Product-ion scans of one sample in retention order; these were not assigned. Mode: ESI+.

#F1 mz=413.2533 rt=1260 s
strong (>30%): 215.1047
medium (5-30%): 159.0765 339.2136 229.1215 110.1034 269.1576

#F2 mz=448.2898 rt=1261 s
strong (>30%): 177.0894
medium (5-30%): 301.2124 357.2402 178.0934 191.1041 283.2108 302.2166 233.1165 163.0734 213.1267

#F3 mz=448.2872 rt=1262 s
strong (>30%): 177.0897
medium (5-30%): 301.2164 191.1024 178.0916 357.2397 163.0723 283.2081 413.2750 231.1344 233.1172

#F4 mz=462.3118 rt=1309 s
strong (>30%): 177.0895
medium (5-30%): 301.2200 133.0987 191.1107 357.2436 247.1375 233.1112 178.0918 231.1328 283.2016

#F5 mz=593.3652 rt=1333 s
strong (>30%): 177.0899 301.2148
medium (5-30%): 191.1102 205.1203 178.0927 259.1651 151.0755 231.1633 324.0540 301.3432

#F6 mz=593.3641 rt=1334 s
strong (>30%): 177.0903 301.2185
medium (5-30%): 191.1083 178.0901 283.2068 217.1153 151.0701 302.2156 159.0978 163.0754

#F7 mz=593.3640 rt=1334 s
strong (>30%): 177.0902 301.2124
medium (5-30%): 191.1096 302.2139 299.1970 178.0964 192.1139 217.1184 275.1577 189.0928

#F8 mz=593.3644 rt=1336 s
strong (>30%): 177.0890 301.2134
medium (5-30%): 245.1463 178.0969 302.2121 191.1014 275.1660 151.0721 231.1371 257.1451

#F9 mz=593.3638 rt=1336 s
strong (>30%): 177.0913 301.2151
medium (5-30%): 302.2202 191.1054 178.0897 163.0731 259.1741 275.1834 283.1973 151.0718

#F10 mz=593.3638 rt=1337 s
strong (>30%): 177.0896 301.2118
medium (5-30%): 191.1057 231.1327 302.2164 163.0741 283.1983 245.1552 275.1624 299.1938

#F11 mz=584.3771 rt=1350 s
strong (>30%): 301.2179 151.0736 177.0895
medium (5-30%): 302.2169 213.1292 173.0914 231.1315 152.0752 175.0746 249.1398

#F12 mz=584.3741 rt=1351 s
strong (>30%): 301.2152 177.0896 151.0756
medium (5-30%): 302.2197 231.1366 249.1437 191.1059 178.0895 193.0986 299.2125

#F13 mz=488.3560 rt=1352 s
strong (>30%): 193.0853 147.0777 83.0484
medium (5-30%): 249.1500 231.1322 95.0842 194.0885 250.1452 175.0766 149.0965

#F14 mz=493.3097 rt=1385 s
strong (>30%): 231.1082 343.2611 232.1104 271.1438 435.2883

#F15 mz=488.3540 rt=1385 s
strong (>30%): 151.0746
medium (5-30%): 163.0749 152.0775 109.0991 83.0502
weak (<5%): 249.1489 121.0983 95.0858 137.1319 81.0698

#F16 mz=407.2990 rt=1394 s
strong (>30%): 179.1070
medium (5-30%): 161.0961 107.0865 180.1043 151.1109 133.0984 135.1219 162.0970 93.0678 376.2803

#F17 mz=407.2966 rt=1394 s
strong (>30%): 179.1055
medium (5-30%): 133.0995 107.0838 180.1098 161.0975 135.1220 93.0661 197.1156 136.1176 332.2031

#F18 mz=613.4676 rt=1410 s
strong (>30%): 613.4752
medium (5-30%): 335.2601 595.4875 337.2780 109.0986 595.5726 243.2028 259.2246 95.0848 596.4581

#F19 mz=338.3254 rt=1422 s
strong (>30%): 83.0845 97.1005 69.0692 100.0745 111.1162 95.0848 114.0892 81.0683 71.0857
medium (5-30%): 128.1089

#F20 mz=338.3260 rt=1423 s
strong (>30%): 97.1004 83.0847 69.0684 95.0851 81.0682 111.1160 114.0907 121.1015 100.0745 71.0858

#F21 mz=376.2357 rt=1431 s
strong (>30%): 292.1943 302.1841 358.3199 293.1942
medium (5-30%): 358.2533 275.2415 209.1221

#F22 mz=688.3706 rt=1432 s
strong (>30%): 151.0757
medium (5-30%): 374.2397 249.1450 152.0804 300.2003 231.1361 375.2438 298.1188 315.1629
weak (<5%): 250.1457

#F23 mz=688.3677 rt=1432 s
strong (>30%): 151.0746
medium (5-30%): 152.0789 249.1438 299.1986 374.2502 300.2059 133.0646 298.1470 231.1377 301.2061

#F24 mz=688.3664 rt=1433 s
strong (>30%): 151.0740
medium (5-30%): 374.2419 249.1473 298.1156 299.1971 152.0789 231.1376 213.1269 189.1273 390.2453

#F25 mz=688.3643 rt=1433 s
strong (>30%): 151.0750
medium (5-30%): 374.2422 249.1515 152.0757 298.1185 315.1460 299.1927
weak (<5%): 232.1474 300.2151 374.3397

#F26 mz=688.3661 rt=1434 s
strong (>30%): 151.0747
medium (5-30%): 249.1490 374.2481 299.1920 152.0779 299.2347
weak (<5%): 390.2626 83.0497 298.1136 250.1522

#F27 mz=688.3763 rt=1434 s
strong (>30%): 151.0741
medium (5-30%): 249.1469 374.2404 152.0767 374.2866 231.1340 299.1920 300.2080
weak (<5%): 250.1490 375.2411

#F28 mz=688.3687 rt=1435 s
strong (>30%): 151.0743
medium (5-30%): 249.1470 374.2473 152.0780 375.2616 231.1354 300.2091 298.1278 315.1422
weak (<5%): 250.1510

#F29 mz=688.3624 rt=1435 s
strong (>30%): 151.0748
medium (5-30%): 249.1460 374.2480 152.0781 299.1962
weak (<5%): 300.1975 298.1247 375.2489 301.2098 318.1476

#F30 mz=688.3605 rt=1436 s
strong (>30%): 151.0740
medium (5-30%): 249.1457 374.2480 152.0798 298.1203 299.1931 390.2635
weak (<5%): 375.2437 300.2002 231.1357

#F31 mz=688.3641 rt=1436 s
strong (>30%): 151.0753
medium (5-30%): 374.2453 249.1494 152.0805 231.1425 298.1175 299.1942 374.3105 300.2168 213.1325

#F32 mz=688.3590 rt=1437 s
strong (>30%): 151.0736
medium (5-30%): 249.1452 298.1200 152.0796 374.2381 375.2576 300.1939
weak (<5%): 315.1383 299.1937 189.0914

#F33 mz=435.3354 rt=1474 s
strong (>30%): 179.1050
medium (5-30%): 107.0866 161.0952 133.1006 121.0658 180.1074 136.1234 135.1249 275.2460 91.0542

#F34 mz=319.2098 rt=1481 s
strong (>30%): 177.0897 191.1052 245.1485 137.0591 189.0872 157.0636
medium (5-30%): 178.0917 301.2091 231.1348 171.0767

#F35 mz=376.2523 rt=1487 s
strong (>30%): 376.2576
medium (5-30%): 302.1857 292.2008 293.1933 209.1280

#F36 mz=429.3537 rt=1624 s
strong (>30%): 165.0903
medium (5-30%): 163.1112 205.1241 177.0923 191.1027 85.1004 166.0903 173.1335 331.2689 71.0846

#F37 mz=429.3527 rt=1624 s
strong (>30%): 165.0910
medium (5-30%): 191.1040 166.0932 205.1241 149.0966 163.1158 177.0885 219.1406 71.0844 401.3346

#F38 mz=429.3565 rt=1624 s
strong (>30%): 165.0904 163.1135
medium (5-30%): 205.1229 219.1413 191.1088 166.0956 189.1263 175.1121 149.0971 177.0886

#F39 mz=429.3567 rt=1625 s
strong (>30%): 165.0913
medium (5-30%): 163.1106 205.1205 85.1005 219.1429 191.1065 166.0948 109.0989 95.0863 71.0841

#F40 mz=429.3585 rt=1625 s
strong (>30%): 165.0907
medium (5-30%): 205.1241 163.1089 71.0849 166.0923 177.0903 219.1366 149.0954 191.1048 289.2076

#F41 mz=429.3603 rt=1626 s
strong (>30%): 165.0905
medium (5-30%): 205.1241 163.1087 191.1055 149.0915 219.1349 166.0938 175.1138 177.0934 233.1499

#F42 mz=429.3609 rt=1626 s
strong (>30%): 165.0904
medium (5-30%): 177.0895 219.1368 163.1113 205.1239 166.0931 191.1072 149.0923 233.1502 85.0991

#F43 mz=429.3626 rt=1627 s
strong (>30%): 165.0912
medium (5-30%): 163.1124 149.0936 177.0891 205.1250 219.1363 166.0952 191.1059 85.0998 175.1094

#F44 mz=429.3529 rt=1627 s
strong (>30%): 165.0931
medium (5-30%): 163.1123 71.0839 205.1204 166.0954 177.0916 149.0928 85.1010 191.1094 219.1363

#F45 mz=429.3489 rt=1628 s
strong (>30%): 165.0914
medium (5-30%): 71.0855 163.1150 177.0896 219.1393 166.0930 149.0928 191.1032 85.0991 201.1327

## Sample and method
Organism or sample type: Eremophila linearis
MS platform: micrOTOF-Q II
This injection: setting: eremean; phylogenetic clade: h; material: leaf extract
Title: Plant tribe Myoporeae: 291 species and subspecies
Tags: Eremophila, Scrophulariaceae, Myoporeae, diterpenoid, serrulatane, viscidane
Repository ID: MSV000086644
